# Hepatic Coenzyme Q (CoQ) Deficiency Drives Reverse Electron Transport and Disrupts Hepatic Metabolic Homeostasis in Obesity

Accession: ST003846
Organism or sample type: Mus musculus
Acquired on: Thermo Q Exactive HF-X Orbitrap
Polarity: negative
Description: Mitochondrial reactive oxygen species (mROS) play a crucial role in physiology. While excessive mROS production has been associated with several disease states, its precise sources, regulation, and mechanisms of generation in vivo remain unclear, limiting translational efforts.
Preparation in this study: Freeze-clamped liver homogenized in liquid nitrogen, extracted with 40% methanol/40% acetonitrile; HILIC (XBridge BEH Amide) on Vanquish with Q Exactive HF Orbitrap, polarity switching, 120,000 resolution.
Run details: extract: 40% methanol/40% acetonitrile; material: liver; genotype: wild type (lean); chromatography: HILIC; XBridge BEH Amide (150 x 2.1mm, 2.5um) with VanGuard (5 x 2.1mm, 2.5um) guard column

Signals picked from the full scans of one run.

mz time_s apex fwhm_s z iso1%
740.526 76 2.5e5 6 1 51
225.186 76 1.8e5 4 - -
199.170 77 1.1e6 4 - -
146.908 77 9.6e5 14 - -
295.228 77 3.1e5 5 1 23
297.244 77 2.7e5 5 - -
237.186 77 1.7e5 5 - -
157.872 79 2.9e6 5 - -
178.881 79 2.9e6 14 1 2
554.346 79 2.6e6 4 1 28
582.378 79 1.3e6 4 1 26
452.278 79 1.2e6 4 - -
480.310 79 9.7e5 4 1 27
578.346 79 6.0e5 4 - -
885.553 79 3.5e5 12 - -
293.176 79 2.9e5 5 1 17
857.522 79 1.7e5 4 - -
316.042 80 3.6e5 6 - -
217.003 81 1.8e7 15 1 7
94.981 81 1.1e6 32 - -
174.993 81 9.5e5 16 1 4
201.026 81 9.0e5 15 1 5
374.992 81 6.6e5 11 1 10
119.017 81 4.1e5 32 - -
116.929 81 3.8e5 11 - -
220.996 81 3.7e5 15 1 8
121.030 81 2.9e5 43 - -
235.974 81 2.5e5 19 1 7
234.976 81 1.8e5 22 - -
76.970 81 1.7e5 11 - -
299.006 82 8.3e5 18 1 8
159.869 82 6.3e5 13 - -
172.958 82 4.6e5 31 - -
155.874 84 4.7e6 16 1 1
155.002 84 5.0e5 29 - -
135.929 84 4.3e5 9 1 2
886.556 84 1.8e5 11 - -
89.024 85 6.7e5 18 - -
246.805 85 1.7e5 22 - -
244.807 85 1.7e5 22 - -
138.860 86 3.1e5 22 - -
123.902 88 3.1e5 5 - -
148.907 88 1.7e5 15 - -
141.017 89 1.1e7 31 1 5
134.866 89 7.5e6 22 - -
132.868 89 6.9e6 23 - -
179.919 89 2.6e6 19 - -
181.917 89 1.2e6 19 1 4
156.912 89 7.4e5 29 - -
514.284 89 2.8e5 8 1 35
158.911 89 2.7e5 26 - -
137.927 89 2.2e5 17 - -
223.020 89 2.0e5 31 - -
114.921 89 1.8e5 27 - -
159.887 89 1.7e5 30 - -
112.923 90 3.7e5 29 - -
136.863 93 2.3e6 26 - -
103.957 93 1.7e5 16 - -
180.957 94 4.1e5 49 - -
225.796 94 2.3e5 26 - -
182.955 94 1.9e5 52 - -
283.264 107 5.6e5 9 1 18
227.202 110 1.3e6 5 1 14
229.181 110 4.4e5 5 - -
199.171 110 3.1e5 7 1 12
885.553 111 2.5e6 5 1 47
554.347 111 2.3e6 5 1 27
816.578 111 2.1e6 6 1 50
762.511 111 1.9e6 5 1 43
766.542 111 1.0e6 6 1 46
582.378 111 8.5e5 5 1 28
293.176 111 8.0e5 5 - -
452.278 111 7.5e5 5 1 22
864.580 111 5.4e5 5 1 51
412.117 111 5.3e5 5 1 21
844.611 111 5.2e5 7 1 49
840.580 111 5.1e5 5 1 53
857.522 111 4.9e5 5 1 44
578.347 111 4.8e5 5 1 32
738.509 111 4.7e5 6 1 46
480.310 111 4.5e5 5 1 26
790.542 111 4.3e5 6 1 55
788.526 111 4.0e5 5 1 50
834.531 111 3.9e5 6 1 55
764.528 111 3.7e5 5 1 51
714.510 111 3.6e5 6 1 45
157.124 111 2.7e5 6 1 10
213.114 111 2.7e5 5 - -
806.500 111 2.4e5 5 1 40
810.532 111 2.3e5 8 1 52
143.108 111 2.2e5 5 - -
121.041 111 2.2e5 4 - -
580.363 111 2.0e5 4 - -
833.520 111 2.0e5 7 - -
883.537 111 1.9e5 7 1 56
524.278 111 1.9e5 4 1 29
498.290 111 1.8e5 8 - -
740.526 111 1.8e5 6 1 44
171.139 111 1.7e5 5 - -
742.541 111 1.7e5 7 1 51
